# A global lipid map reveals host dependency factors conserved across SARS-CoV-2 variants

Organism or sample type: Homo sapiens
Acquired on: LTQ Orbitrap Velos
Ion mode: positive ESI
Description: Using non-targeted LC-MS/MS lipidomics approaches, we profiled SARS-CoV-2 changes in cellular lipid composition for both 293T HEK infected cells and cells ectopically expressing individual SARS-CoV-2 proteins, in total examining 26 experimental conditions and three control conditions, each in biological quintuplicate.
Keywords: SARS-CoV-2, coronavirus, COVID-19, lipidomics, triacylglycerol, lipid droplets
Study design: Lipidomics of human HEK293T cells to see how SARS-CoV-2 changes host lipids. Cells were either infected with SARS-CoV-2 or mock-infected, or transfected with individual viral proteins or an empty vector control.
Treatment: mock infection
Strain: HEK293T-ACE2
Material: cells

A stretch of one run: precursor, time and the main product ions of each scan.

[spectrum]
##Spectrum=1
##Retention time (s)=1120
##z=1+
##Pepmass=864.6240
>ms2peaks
238.1631 / 7;
586.8740 / 4;
625.6392 / 4;
679.6147 / 100;
728.3832 / 79;
737.0124 / 4;
743.3638 / 5;
766.6752 / 8;
806.6240 / 42;
846.6572 / 3

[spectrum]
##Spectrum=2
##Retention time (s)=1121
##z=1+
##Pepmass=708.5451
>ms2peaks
184.0739 / 100;
185.0774 / 27;
186.0782 / 12

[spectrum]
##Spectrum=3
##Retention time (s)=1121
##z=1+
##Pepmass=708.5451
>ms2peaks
184.0795 / 100;
185.0712 / 33;
186.0664 / 15

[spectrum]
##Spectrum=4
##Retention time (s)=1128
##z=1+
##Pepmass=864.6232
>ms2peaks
589.2348 / 7;
639.3425 / 18;
679.6266 / 100;
699.5461 / 7;
722.6039 / 6;
732.2607 / 10;
733.5779 / 63;
805.4608 / 5;
806.4721 / 27;
847.0021 / 23

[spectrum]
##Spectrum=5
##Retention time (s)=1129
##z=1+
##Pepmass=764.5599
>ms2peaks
184.0503 / 100;
480.4608 / 3;
524.4271 / 11;
623.4985 / 41;
706.6983 / 2

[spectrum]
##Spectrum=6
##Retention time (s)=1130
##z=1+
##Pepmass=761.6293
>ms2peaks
184.0445 / 94;
227.2717 / 50;
255.2026 / 35;
488.3983 / 36;
500.6553 / 48;
520.4846 / 37;
565.4944 / 38;
622.9871 / 35;
648.0405 / 49;
743.4763 / 100

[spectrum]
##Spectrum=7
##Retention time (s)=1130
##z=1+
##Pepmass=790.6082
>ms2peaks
184.0302 / 58;
262.3003 / 4;
524.3691 / 6;
605.6224 / 6;
610.5905 / 6;
628.6478 / 3;
648.6091 / 5;
649.5361 / 100;
732.5787 / 17

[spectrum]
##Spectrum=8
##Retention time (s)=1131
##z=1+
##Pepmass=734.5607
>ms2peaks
183.9546 / 100;
184.9902 / 24;
186.0000 / 11

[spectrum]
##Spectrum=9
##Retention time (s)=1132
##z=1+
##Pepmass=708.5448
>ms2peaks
184.0739 / 100;
185.0776 / 26;
186.0784 / 13

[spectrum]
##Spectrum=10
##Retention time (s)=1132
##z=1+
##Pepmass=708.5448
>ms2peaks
184.0338 / 100;
185.0072 / 33;
186.0076 / 17

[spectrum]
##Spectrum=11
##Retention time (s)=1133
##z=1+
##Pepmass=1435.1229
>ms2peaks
703.5516 / 57;
704.5917 / 54;
718.6310 / 4;
732.5297 / 86;
733.5685 / 79;
746.5681 / 10;
747.5985 / 9;
915.0200 / 15;
915.6748 / 76;
916.7046 / 100

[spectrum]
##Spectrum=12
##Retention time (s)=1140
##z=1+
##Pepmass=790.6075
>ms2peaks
184.0311 / 100;
524.4258 / 9;
605.5654 / 4;
617.5524 / 3;
649.5217 / 33;
732.5643 / 68

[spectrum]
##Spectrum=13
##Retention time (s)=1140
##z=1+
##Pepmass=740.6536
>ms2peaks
184.0611 / 100;
185.0604 / 27;
186.0406 / 12;
599.5989 / 3;
710.8897 / 4;
722.6491 / 18

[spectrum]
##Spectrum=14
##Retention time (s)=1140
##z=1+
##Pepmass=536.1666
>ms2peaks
149.0453 / 45;
167.0560 / 18;
221.0850 / 9;
223.0643 / 10;
239.0957 / 8;
281.0518 / 46;
299.0625 / 100;
344.9774 / 19;
359.0294 / 17;
415.0378 / 50

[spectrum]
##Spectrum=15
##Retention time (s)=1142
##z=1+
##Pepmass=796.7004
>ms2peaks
184.0650 / 100;
186.0883 / 3;
484.3596 / 3;
502.4962 / 4;
611.5797 / 3;
613.5189 / 8;
672.5380 / 4;
737.5061 / 33;
738.5192 / 10;
778.7668 / 4

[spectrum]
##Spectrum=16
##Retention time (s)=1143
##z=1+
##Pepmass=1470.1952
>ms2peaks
731.6130 / 4;
732.5767 / 87;
733.5577 / 83;
738.5986 / 63;
739.6788 / 61;
746.5758 / 9;
747.6618 / 8;
914.8181 / 14;
915.6521 / 85;
916.6167 / 100

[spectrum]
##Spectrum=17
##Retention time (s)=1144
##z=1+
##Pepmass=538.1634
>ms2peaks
149.0455 / 60;
167.0562 / 27;
281.0522 / 31;
283.0499 / 41;
299.0626 / 73;
300.0633 / 36;
301.0605 / 100;
346.9753 / 23;
361.0276 / 21;
417.0364 / 83

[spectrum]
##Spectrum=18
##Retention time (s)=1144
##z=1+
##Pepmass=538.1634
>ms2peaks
280.9928 / 12;
282.0132 / 7;
283.0197 / 17;
504.9886 / 55;
520.5024 / 22;
521.1149 / 100

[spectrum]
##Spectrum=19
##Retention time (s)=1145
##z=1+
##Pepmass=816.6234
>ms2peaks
184.0866 / 16;
629.7938 / 4;
630.7473 / 3;
631.5800 / 20;
633.6895 / 2;
675.6444 / 39;
756.9771 / 5;
758.5714 / 100;
759.3604 / 2

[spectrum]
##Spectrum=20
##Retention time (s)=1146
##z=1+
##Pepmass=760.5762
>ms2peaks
184.0739 / 100;
185.0775 / 25;
186.0783 / 8;
577.5644 / 16;
701.5573 / 9

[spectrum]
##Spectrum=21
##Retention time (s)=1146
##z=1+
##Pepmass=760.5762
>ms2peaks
183.9958 / 80;
184.9815 / 18;
185.9661 / 6;
577.5320 / 4;
701.5138 / 100

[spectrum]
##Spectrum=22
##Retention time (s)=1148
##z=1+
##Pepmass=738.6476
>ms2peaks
183.9898 / 100;
185.0349 / 16;
721.6494 / 14

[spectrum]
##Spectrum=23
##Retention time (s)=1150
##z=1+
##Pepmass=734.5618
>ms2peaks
184.0268 / 100;
185.0129 / 26;
186.0008 / 11;
350.2324 / 3

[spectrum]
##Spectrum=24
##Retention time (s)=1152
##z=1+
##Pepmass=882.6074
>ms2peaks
313.3091 / 30;
527.5922 / 29;
552.5424 / 17;
576.6140 / 19;
625.5087 / 23;
626.3020 / 55;
763.6127 / 20;
804.8204 / 22;
822.6915 / 100;
823.6274 / 40

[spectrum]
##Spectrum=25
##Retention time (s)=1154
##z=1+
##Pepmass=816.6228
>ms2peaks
183.9955 / 29;
476.3659 / 8;
478.3727 / 10;
504.1164 / 7;
631.5518 / 39;
675.5418 / 100;
687.8949 / 6;
756.4962 / 8;
757.4938 / 40;
758.5995 / 100

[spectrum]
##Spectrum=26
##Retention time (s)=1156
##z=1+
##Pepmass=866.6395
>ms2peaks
184.0356 / 13;
341.2254 / 14;
528.2633 / 13;
687.6121 / 22;
722.4511 / 22;
725.5472 / 100;
735.6774 / 16;
806.6803 / 16;
808.7582 / 21;
848.5174 / 18

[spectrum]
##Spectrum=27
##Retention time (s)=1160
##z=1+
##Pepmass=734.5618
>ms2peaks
184.0176 / 100;
184.9844 / 28;
185.9897 / 12

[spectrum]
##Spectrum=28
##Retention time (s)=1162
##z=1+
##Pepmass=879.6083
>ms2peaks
341.2144 / 5;
483.3972 / 18;
496.3950 / 9;
594.3839 / 42;
621.4412 / 33;
719.6539 / 11;
723.0430 / 28;
792.5358 / 32;
820.6130 / 28;
839.4335 / 100

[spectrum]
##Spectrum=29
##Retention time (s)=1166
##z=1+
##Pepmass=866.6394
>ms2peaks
184.0744 / 12;
369.4517 / 6;
455.1320 / 6;
681.4657 / 6;
725.3516 / 12;
732.6130 / 13;
735.6211 / 10;
766.4323 / 4;
808.4659 / 100;
836.5485 / 10

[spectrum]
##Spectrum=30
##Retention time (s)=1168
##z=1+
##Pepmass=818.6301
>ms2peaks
184.0170 / 100;
633.7410 / 14;
635.6688 / 5;
676.5650 / 7;
677.7151 / 18;
741.7976 / 6;
759.4977 / 16;
760.5819 / 47;
780.5511 / 6;
808.5925 / 8

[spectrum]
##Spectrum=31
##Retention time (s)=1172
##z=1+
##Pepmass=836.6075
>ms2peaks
184.0021 / 100;
184.9917 / 29;
185.9955 / 11;
651.6970 / 3

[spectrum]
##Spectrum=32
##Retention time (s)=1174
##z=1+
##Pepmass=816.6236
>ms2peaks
184.0365 / 8;
630.9385 / 3;
631.5428 / 30;
675.5354 / 100;
758.5316 / 85

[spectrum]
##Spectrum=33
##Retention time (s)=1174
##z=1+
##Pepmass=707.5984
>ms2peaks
124.9999 / 2;
184.0740 / 100;
185.0776 / 29;
186.0784 / 12

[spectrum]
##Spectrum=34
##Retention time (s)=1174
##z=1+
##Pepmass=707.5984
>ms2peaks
184.0582 / 100;
185.0498 / 33;
186.0504 / 15;
689.7337 / 7

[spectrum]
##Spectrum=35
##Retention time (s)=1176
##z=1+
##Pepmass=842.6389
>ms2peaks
184.1216 / 100;
238.0887 / 11;
502.4603 / 5;
526.0971 / 5;
558.3135 / 6;
560.3052 / 10;
657.7820 / 17;
701.5779 / 62;
783.6737 / 19;
784.7336 / 7

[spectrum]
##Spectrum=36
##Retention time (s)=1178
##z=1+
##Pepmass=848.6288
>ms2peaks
184.0880 / 64;
605.7716 / 61;
609.7193 / 21;
649.6323 / 20;
665.4409 / 33;
780.6848 / 18;
789.3433 / 100;
790.1028 / 25;
790.7229 / 28;
831.5518 / 31

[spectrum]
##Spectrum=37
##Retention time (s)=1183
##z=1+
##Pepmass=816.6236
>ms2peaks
184.0098 / 100;
506.3918 / 3;
550.3164 / 14;
631.5891 / 11;
675.5040 / 10;
758.5922 / 9

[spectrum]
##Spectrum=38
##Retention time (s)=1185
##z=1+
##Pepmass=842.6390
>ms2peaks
184.0392 / 12;
255.0964 / 4;
560.1160 / 3;
655.7574 / 3;
657.5206 / 7;
659.5020 / 14;
701.5742 / 100;
728.4678 / 3;
748.6271 / 9;
783.5186 / 83

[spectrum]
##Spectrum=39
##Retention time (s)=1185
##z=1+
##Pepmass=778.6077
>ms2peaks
95.0852 / 5;
105.0699 / 4;
109.1007 / 4;
184.0739 / 100;
262.2538 / 3;
315.9453 / 3;
601.0638 / 3;
605.5507 / 15;
637.5193 / 30;
672.4228 / 3

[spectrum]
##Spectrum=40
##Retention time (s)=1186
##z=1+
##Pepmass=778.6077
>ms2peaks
184.0545 / 6;
593.7104 / 2;
598.6639 / 2;
605.5674 / 100;
637.5178 / 92;
720.5528 / 16;
735.5117 / 2;
761.5576 / 3

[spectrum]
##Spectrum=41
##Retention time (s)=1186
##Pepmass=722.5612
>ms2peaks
184.0741 / 100;
185.0777 / 26;
186.0785 / 12;
722.5625 / 3

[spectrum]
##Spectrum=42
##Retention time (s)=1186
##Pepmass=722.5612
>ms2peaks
184.0180 / 100;
185.0246 / 30;
186.0304 / 14;
364.2872 / 3

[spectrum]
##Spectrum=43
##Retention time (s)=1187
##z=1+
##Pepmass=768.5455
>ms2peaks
95.0856 / 3;
146.9822 / 6;
184.0739 / 100;
185.0771 / 7;
339.2904 / 8;
340.2935 / 11;
341.2970 / 7;
585.4911 / 3;
626.5264 / 4;
627.5267 / 30

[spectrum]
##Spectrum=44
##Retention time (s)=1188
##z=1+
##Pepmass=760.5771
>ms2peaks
184.0532 / 2;
184.0738 / 100;
185.0775 / 25;
186.0783 / 10

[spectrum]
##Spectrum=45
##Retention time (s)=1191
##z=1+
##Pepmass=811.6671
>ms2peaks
184.0316 / 67;
185.0577 / 16;
186.0281 / 11;
648.5831 / 2;
753.6170 / 100;
803.1500 / 3

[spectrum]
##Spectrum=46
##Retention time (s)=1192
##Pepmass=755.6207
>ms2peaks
184.0739 / 100;
185.0775 / 25;
186.0783 / 10;
755.6220 / 5

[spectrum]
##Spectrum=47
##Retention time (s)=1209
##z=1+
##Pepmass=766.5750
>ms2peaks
184.0625 / 100;
480.3600 / 3;
526.3644 / 11;
625.5549 / 30

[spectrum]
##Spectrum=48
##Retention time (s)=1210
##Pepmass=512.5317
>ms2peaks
242.2484 / 3;
258.3072 / 11;
270.3072 / 100;
288.3179 / 25;
494.5195 / 4;
512.5324 / 13

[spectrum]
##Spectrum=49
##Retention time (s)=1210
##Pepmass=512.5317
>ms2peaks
242.1847 / 4;
258.2607 / 2;
270.2772 / 100;
271.2565 / 3;
288.2656 / 10;
289.3194 / 2;
482.4913 / 11;
493.6038 / 4;
494.5202 / 65

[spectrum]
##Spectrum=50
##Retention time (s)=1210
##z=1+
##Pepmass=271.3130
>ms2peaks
67.0873 / 18;
82.0329 / 100;
93.1211 / 46;
109.0681 / 17;
111.0330 / 14;
121.0667 / 14;
135.1411 / 60;
149.1702 / 15;
253.2493 / 24;
254.2482 / 93

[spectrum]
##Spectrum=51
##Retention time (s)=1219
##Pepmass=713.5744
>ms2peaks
570.5574 / 11;
571.5967 / 15;
572.5524 / 100

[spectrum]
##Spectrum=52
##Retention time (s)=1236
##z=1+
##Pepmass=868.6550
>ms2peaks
184.1206 / 11;
491.4136 / 15;
528.5552 / 17;
683.6938 / 100;
686.6205 / 10;
727.4981 / 14;
808.6314 / 15;
809.6426 / 13;
810.6668 / 32;
848.7029 / 18

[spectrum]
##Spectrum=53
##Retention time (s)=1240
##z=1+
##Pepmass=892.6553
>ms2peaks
199.0651 / 8;
461.1749 / 12;
756.4597 / 10;
761.7808 / 29;
771.1748 / 9;
775.6415 / 5;
834.5840 / 100;
835.1893 / 7;
875.5516 / 15;
884.7943 / 11

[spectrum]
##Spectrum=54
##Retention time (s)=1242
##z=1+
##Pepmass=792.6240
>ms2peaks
184.0076 / 25;
478.5575 / 2;
607.7545 / 5;
612.5793 / 3;
651.5762 / 100;
652.4504 / 3;
664.3884 / 3;
733.6001 / 9;
734.6403 / 82;
749.5604 / 2

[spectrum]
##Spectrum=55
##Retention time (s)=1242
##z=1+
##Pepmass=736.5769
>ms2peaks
184.0739 / 100;
185.0775 / 25;
186.0783 / 10

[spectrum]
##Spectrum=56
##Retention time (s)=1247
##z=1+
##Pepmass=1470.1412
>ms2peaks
734.5826 / 59;
735.5831 / 100;
736.5735 / 54;
748.6410 / 9;
749.6178 / 16;
750.6128 / 8;
917.6790 / 4;
918.6367 / 6;
919.6827 / 3;
1411.0477 / 5

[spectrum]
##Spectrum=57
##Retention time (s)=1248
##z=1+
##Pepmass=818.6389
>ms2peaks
184.0107 / 32;
578.5390 / 4;
677.5896 / 100;
678.2869 / 2;
760.1497 / 9;
760.7557 / 54

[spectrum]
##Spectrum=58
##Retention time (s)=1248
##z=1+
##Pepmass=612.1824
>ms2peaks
149.0455 / 28;
221.0853 / 27;
239.0960 / 26;
285.0109 / 30;
287.0084 / 23;
299.0631 / 25;
301.0606 / 19;
355.0715 / 68;
356.0722 / 48;
357.0693 / 100

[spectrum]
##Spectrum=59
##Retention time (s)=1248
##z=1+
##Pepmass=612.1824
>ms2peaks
221.0733 / 5;
223.0432 / 4;
281.0478 / 6;
283.0300 / 5;
355.0712 / 62;
356.0806 / 46;
357.0739 / 100;
371.0236 / 3;
373.1492 / 5;
579.1145 / 8

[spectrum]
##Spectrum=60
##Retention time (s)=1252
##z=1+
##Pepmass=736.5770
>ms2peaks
184.0741 / 100;
185.0777 / 26;
186.0785 / 11

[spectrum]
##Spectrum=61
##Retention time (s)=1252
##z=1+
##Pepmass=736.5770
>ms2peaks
184.0444 / 100;
185.0312 / 27;
186.0313 / 12

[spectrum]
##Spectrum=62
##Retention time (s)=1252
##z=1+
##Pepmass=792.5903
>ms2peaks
184.0063 / 100;
508.4129 / 3;
524.3771 / 10;
552.4607 / 2;
651.6305 / 17

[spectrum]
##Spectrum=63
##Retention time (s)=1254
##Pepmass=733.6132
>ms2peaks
183.9914 / 100;
185.0132 / 37;
186.0267 / 11;
592.5828 / 2;
715.7069 / 27

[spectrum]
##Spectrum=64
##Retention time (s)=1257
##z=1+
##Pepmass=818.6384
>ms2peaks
184.0929 / 10;
677.5753 / 14;
760.0557 / 16;
760.7160 / 100

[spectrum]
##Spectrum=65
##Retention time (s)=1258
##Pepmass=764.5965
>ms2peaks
183.9851 / 100;
185.0045 / 44;
186.0060 / 47;
186.9934 / 8

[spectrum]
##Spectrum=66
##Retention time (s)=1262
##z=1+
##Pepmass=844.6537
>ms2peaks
184.0811 / 63;
247.1462 / 6;
268.0541 / 8;
504.3913 / 17;
505.3748 / 6;
659.5472 / 12;
703.6196 / 100;
784.5865 / 24;
786.6956 / 10;
787.5256 / 5

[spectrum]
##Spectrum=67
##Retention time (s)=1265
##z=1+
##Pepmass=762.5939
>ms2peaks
184.0509 / 100;
185.0330 / 24;
186.0300 / 8;
378.2780 / 41;
385.2776 / 17;
744.5959 / 7

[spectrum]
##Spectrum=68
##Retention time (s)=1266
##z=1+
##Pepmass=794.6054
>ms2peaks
184.0152 / 49;
651.5907 / 6;
652.7878 / 21;
653.5798 / 100;
654.2731 / 3

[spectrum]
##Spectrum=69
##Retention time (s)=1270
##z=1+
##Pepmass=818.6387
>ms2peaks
184.0740 / 100;
293.2846 / 3;
504.3458 / 11;
505.3473 / 5;
506.3549 / 4;
507.3656 / 4;
526.3307 / 8;
527.3343 / 4;
633.5816 / 3;
677.5524 / 19

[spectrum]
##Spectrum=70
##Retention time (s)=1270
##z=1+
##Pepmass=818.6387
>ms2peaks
183.9823 / 8;
504.3785 / 9;
505.3593 / 4;
506.3964 / 5;
526.3502 / 3;
633.6434 / 20;
675.8170 / 8;
677.4177 / 100;
759.5681 / 4;
760.7043 / 10

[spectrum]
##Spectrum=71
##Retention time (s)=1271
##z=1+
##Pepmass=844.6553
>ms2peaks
184.0456 / 16;
532.5635 / 8;
659.6210 / 45;
703.6501 / 100;
716.0137 / 8;
734.3800 / 5;
782.6018 / 8;
784.4324 / 5;
785.6111 / 18;
786.6696 / 23

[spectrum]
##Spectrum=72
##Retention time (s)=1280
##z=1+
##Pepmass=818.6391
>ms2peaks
184.1345 / 7;
504.4592 / 4;
633.6365 / 39;
676.4418 / 3;
677.5454 / 100;
678.2380 / 5;
758.9990 / 3;
759.6487 / 37;
760.6588 / 51;
806.1303 / 3

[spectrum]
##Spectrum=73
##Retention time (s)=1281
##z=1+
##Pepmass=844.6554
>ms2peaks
184.1857 / 6;
504.3609 / 7;
534.4040 / 6;
659.7146 / 37;
702.1382 / 10;
703.6588 / 100;
721.7118 / 7;
786.6360 / 28;
826.3890 / 9

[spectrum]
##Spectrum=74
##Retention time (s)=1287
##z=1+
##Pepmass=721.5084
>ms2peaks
184.0114 / 68;
280.3071 / 10;
579.5870 / 53;
581.6531 / 100;
607.2889 / 24;
661.4808 / 19;
663.5963 / 63;
664.6776 / 14;
679.6826 / 11;
705.5424 / 20

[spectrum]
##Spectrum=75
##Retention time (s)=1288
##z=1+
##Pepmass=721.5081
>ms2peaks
184.0740 / 100;
185.0771 / 16;
186.0768 / 5;
266.1183 / 5;
280.3010 / 47;
281.3040 / 20;
289.9186 / 5;
450.0879 / 5;
580.5246 / 6;
614.3486 / 5

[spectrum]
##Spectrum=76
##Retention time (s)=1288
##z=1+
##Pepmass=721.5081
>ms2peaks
184.0781 / 100;
185.0853 / 11;
280.3138 / 63;
281.2781 / 18;
434.2759 / 7;
480.3373 / 23;
577.4394 / 4;
578.4691 / 10;
579.7518 / 11;
580.5558 / 71

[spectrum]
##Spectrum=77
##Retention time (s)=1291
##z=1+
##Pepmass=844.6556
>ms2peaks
184.0504 / 100;
504.5018 / 5;
509.5425 / 6;
534.6031 / 11;
540.2557 / 16;
550.4227 / 18;
659.7253 / 36;
703.5771 / 56;
785.9700 / 22;
786.7796 / 31

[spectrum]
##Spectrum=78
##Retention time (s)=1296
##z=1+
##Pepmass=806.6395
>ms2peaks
179.9823 / 8;
184.0738 / 100;
246.0892 / 9;
283.0989 / 3;
343.1954 / 37;
377.3275 / 3;
477.2268 / 9;
528.7100 / 3;
627.4954 / 4;
665.5544 / 13

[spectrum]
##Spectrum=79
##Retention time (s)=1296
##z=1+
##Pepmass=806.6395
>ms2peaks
184.0175 / 11;
600.1901 / 2;
637.6978 / 3;
665.5373 / 100;
666.3690 / 3;
683.5405 / 4;
747.8248 / 4;
748.6423 / 35;
763.4145 / 83;
764.3585 / 4

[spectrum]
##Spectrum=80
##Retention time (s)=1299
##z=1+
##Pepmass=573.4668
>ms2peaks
311.1651 / 24;
339.3078 / 33;
345.4142 / 29;
406.3781 / 28;
450.0561 / 22;
481.4774 / 19;
499.5795 / 66;
517.5789 / 76;
555.6015 / 30;
573.4626 / 100

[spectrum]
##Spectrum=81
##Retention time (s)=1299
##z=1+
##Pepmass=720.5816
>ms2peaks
184.0199 / 100;
185.0293 / 27;
186.0327 / 11;
478.3569 / 3;
479.4074 / 6;
480.4587 / 6

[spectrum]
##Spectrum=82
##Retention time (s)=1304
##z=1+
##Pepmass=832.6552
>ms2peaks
162.1739 / 3;
184.0740 / 100;
246.0909 / 19;
416.4988 / 3;
519.2346 / 3;
521.7926 / 3;
540.0511 / 3;
578.8237 / 3;
649.5662 / 12;
736.3658 / 3

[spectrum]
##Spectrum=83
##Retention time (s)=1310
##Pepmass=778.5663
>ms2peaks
184.0740 / 18;
186.0784 / 11;
294.3170 / 11;
295.3203 / 11;
385.2741 / 46;
386.2783 / 100;
387.2814 / 69;
389.3062 / 32;
392.2942 / 11;
393.2963 / 18

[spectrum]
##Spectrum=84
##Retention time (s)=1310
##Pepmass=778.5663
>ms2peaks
385.2488 / 21;
386.2381 / 36;
387.2469 / 27;
389.2963 / 13;
390.2769 / 27;
392.2592 / 73;
393.2469 / 100;
394.2625 / 53;
759.6398 / 6;
760.5427 / 33

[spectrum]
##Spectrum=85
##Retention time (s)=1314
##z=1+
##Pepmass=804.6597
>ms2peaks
183.8296 / 5;
184.0742 / 100;
185.0774 / 25;
186.0786 / 24;
323.2947 / 5;
367.1971 / 14;
386.2782 / 12;
499.5082 / 5;
530.9012 / 6;
701.0741 / 5

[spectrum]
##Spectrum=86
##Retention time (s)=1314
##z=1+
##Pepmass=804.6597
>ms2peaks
418.2704 / 99;
419.2783 / 98;
420.3123 / 71;
619.6185 / 50;
663.7283 / 69;
746.7485 / 80;
761.4792 / 100;
783.2276 / 30;
786.9688 / 39;
794.7308 / 53

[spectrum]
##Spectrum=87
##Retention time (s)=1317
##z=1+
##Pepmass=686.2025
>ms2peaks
149.0453 / 48;
221.0851 / 42;
225.0436 / 43;
343.0170 / 42;
355.0710 / 50;
357.0689 / 58;
359.0294 / 99;
360.0298 / 56;
361.0274 / 100;
431.0883 / 44

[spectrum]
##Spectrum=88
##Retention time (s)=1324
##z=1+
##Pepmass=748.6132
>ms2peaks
184.0739 / 100;
185.0774 / 25;
186.0783 / 10

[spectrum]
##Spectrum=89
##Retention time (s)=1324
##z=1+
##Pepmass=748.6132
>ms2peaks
184.0102 / 100;
185.0031 / 27;
185.9729 / 10

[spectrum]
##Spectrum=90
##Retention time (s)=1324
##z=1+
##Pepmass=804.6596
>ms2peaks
292.2739 / 5;
390.2702 / 100;
415.2549 / 47;
416.2902 / 21;
418.2424 / 5;
419.3433 / 6;
619.6439 / 6;
663.5616 / 67;
746.7306 / 4;
786.6218 / 16

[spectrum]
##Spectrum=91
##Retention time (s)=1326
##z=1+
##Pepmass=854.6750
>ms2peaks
268.3010 / 14;
493.4958 / 9;
598.2672 / 8;
614.6652 / 12;
740.5969 / 100;
749.7229 / 10;
794.8227 / 23;
795.6027 / 10;
796.6872 / 19;
837.3411 / 10

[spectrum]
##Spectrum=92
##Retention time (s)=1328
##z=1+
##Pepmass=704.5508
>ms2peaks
266.2847 / 13;
267.2886 / 12;
313.2745 / 6;
314.2781 / 10;
339.2902 / 61;
340.2936 / 100;
341.2964 / 67;
364.2620 / 9;
365.2650 / 11;
563.5392 / 6

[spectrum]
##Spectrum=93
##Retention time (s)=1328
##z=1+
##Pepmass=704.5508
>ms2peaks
339.2744 / 21;
340.2602 / 35;
341.2604 / 20;
364.2357 / 67;
365.2370 / 100;
366.2378 / 60;
391.2729 / 11;
392.2790 / 11;
563.5109 / 9;
686.5560 / 40

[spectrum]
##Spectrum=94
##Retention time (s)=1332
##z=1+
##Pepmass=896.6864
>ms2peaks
318.0187 / 12;
446.1125 / 17;
506.4366 / 9;
541.2477 / 16;
764.6353 / 10;
775.8135 / 25;
837.5463 / 37;
838.5923 / 100;
877.4930 / 19;
878.6802 / 42

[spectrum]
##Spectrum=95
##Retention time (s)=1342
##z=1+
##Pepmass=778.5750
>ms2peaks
294.2767 / 2;
387.2660 / 45;
392.2729 / 100;
418.2550 / 7;
637.5441 / 8;
760.5852 / 14

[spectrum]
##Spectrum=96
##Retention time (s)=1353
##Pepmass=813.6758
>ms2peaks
184.0264 / 100;
185.0310 / 21;
186.0056 / 9;
753.4642 / 2;
794.7842 / 6;
795.7106 / 25

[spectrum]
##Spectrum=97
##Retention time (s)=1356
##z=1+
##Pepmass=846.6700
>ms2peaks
184.0738 / 100;
305.8170 / 6;
349.3462 / 7;
405.1671 / 6;
411.8512 / 7;
455.2056 / 7;
542.0413 / 9;
582.2318 / 6;
693.4442 / 7;
705.5829 / 12

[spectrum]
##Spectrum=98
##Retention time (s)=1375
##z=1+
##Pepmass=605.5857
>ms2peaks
265.3080 / 5;
299.1878 / 74;
300.1434 / 3;
341.3547 / 11;
346.2682 / 66;
569.5974 / 5;
570.4746 / 100;
571.1099 / 5;
588.4566 / 78;
589.0917 / 4

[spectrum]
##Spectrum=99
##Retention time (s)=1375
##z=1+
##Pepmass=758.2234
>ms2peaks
149.0453 / 52;
221.0851 / 31;
225.0437 / 32;
239.0958 / 28;
281.0520 / 44;
299.0627 / 100;
341.0188 / 31;
355.0711 / 45;
359.0295 / 76;
415.0380 / 54

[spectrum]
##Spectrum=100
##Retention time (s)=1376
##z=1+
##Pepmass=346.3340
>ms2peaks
81.0837 / 5;
97.1127 / 8;
111.0829 / 6;
135.0857 / 19;
136.0936 / 6;
149.0992 / 9;
253.2546 / 8;
254.3106 / 52;
271.3328 / 14;
272.2985 / 100

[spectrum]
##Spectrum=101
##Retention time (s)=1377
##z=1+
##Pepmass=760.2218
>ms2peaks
149.0454 / 77;
221.0851 / 36;
225.0438 / 40;
281.0523 / 44;
299.0628 / 100;
300.0636 / 38;
301.0604 / 53;
359.0298 / 66;
361.0273 / 61;
417.0364 / 50

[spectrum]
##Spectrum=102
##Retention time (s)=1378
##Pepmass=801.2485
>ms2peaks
184.0038 / 100;
185.0241 / 14;
782.5704 / 21;
783.6733 / 3

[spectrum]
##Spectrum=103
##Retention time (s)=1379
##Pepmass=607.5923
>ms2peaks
299.2961 / 27;
300.2527 / 46;
301.3047 / 25;
346.3764 / 15;
347.3460 / 36;
348.3060 / 29;
551.3375 / 14;
572.5712 / 100;
589.9912 / 29;
590.6055 / 69

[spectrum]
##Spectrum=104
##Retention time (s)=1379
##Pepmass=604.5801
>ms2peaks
299.2307 / 65;
344.3769 / 3;
345.3026 / 64;
568.6191 / 6;
569.5644 / 100;
586.0303 / 3;
587.4862 / 86

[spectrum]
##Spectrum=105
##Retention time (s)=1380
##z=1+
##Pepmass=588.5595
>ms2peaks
225.1622 / 21;
243.1825 / 14;
272.2889 / 10;
290.2918 / 11;
299.1915 / 64;
300.2244 / 8;
345.3555 / 9;
346.3366 / 75;
569.6295 / 24;
570.5649 / 100

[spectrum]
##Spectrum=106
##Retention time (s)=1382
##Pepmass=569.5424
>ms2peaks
123.0652 / 6;
135.0999 / 11;
149.1425 / 6;
225.1614 / 49;
253.2614 / 22;
270.2653 / 6;
271.2793 / 100;
299.3208 / 17;
327.3438 / 17;
495.5611 / 8

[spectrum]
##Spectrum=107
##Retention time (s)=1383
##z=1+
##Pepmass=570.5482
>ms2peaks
135.0478 / 11;
225.2032 / 56;
226.1775 / 24;
254.2839 / 29;
255.2995 / 11;
272.3078 / 100;
273.2873 / 45;
299.2469 / 18;
300.2782 / 11;
328.3221 / 22

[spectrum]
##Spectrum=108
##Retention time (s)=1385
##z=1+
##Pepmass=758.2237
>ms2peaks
149.0454 / 53;
221.0853 / 31;
225.0438 / 31;
239.0959 / 27;
281.0521 / 46;
299.0628 / 100;
341.0190 / 30;
355.0713 / 46;
359.0297 / 79;
415.0382 / 50

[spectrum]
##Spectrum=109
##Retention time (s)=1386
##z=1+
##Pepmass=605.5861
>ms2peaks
266.2396 / 5;
299.1898 / 43;
300.2233 / 37;
341.3149 / 9;
342.3414 / 11;
346.3370 / 30;
347.3241 / 38;
571.4762 / 100;
588.9700 / 27;
589.5869 / 65

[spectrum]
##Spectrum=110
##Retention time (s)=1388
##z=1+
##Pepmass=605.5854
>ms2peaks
265.3159 / 11;
299.2542 / 63;
341.2649 / 12;
345.3123 / 5;
346.4171 / 82;
479.3745 / 3;
569.7458 / 5;
570.6219 / 100;
587.6636 / 8;
588.6066 / 82

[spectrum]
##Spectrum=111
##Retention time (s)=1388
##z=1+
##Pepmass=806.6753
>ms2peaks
294.3296 / 3;
364.3154 / 6;
390.2927 / 3;
392.2806 / 100;
415.2964 / 58;
421.3730 / 2;
443.3206 / 5;
665.6123 / 26;
776.8501 / 3;
788.7629 / 15

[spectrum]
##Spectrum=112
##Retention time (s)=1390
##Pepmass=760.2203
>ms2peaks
149.0455 / 58;
184.0742 / 92;
281.0524 / 40;
299.0630 / 100;
300.0633 / 39;
301.0604 / 55;
355.0716 / 40;
359.0301 / 44;
361.0276 / 40;
417.0366 / 51

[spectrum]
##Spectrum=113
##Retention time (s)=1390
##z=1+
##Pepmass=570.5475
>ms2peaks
135.0650 / 9;
149.0793 / 8;
225.1504 / 53;
254.2665 / 30;
272.2899 / 100;
299.2441 / 32;
328.3261 / 15;
371.1916 / 11;
496.5487 / 11;
552.7500 / 7

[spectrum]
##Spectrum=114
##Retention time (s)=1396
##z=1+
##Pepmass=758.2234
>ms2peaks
149.0453 / 53;
221.0853 / 30;
225.0438 / 32;
239.0959 / 29;
281.0520 / 43;
299.0628 / 100;
341.0189 / 28;
355.0712 / 43;
359.0296 / 73;
415.0381 / 49

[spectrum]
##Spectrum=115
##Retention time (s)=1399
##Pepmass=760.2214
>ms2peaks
149.0453 / 31;
184.0740 / 100;
281.0518 / 25;
299.0627 / 56;
300.0631 / 22;
301.0602 / 34;
355.0710 / 21;
359.0294 / 28;
361.0274 / 25;
417.0362 / 31

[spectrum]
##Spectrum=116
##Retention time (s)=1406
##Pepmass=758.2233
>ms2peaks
149.0454 / 39;
221.0852 / 31;
239.0959 / 30;
281.0521 / 45;
299.0628 / 100;
341.0190 / 24;
355.0713 / 54;
359.0298 / 66;
415.0384 / 61;
429.0904 / 36

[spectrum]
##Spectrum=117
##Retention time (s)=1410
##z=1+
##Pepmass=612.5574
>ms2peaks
184.0723 / 49;
221.0848 / 36;
239.0960 / 28;
264.2700 / 84;
285.0105 / 42;
313.2748 / 34;
339.2898 / 34;
355.0714 / 48;
356.0721 / 29;
357.0703 / 100

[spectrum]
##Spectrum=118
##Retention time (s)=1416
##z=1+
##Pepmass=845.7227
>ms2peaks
93.1246 / 3;
124.9997 / 3;
184.0740 / 100;
185.0778 / 28;
186.0783 / 21;
199.2018 / 4;
520.8771 / 3;
703.2217 / 3;
713.4738 / 3;
787.7380 / 4
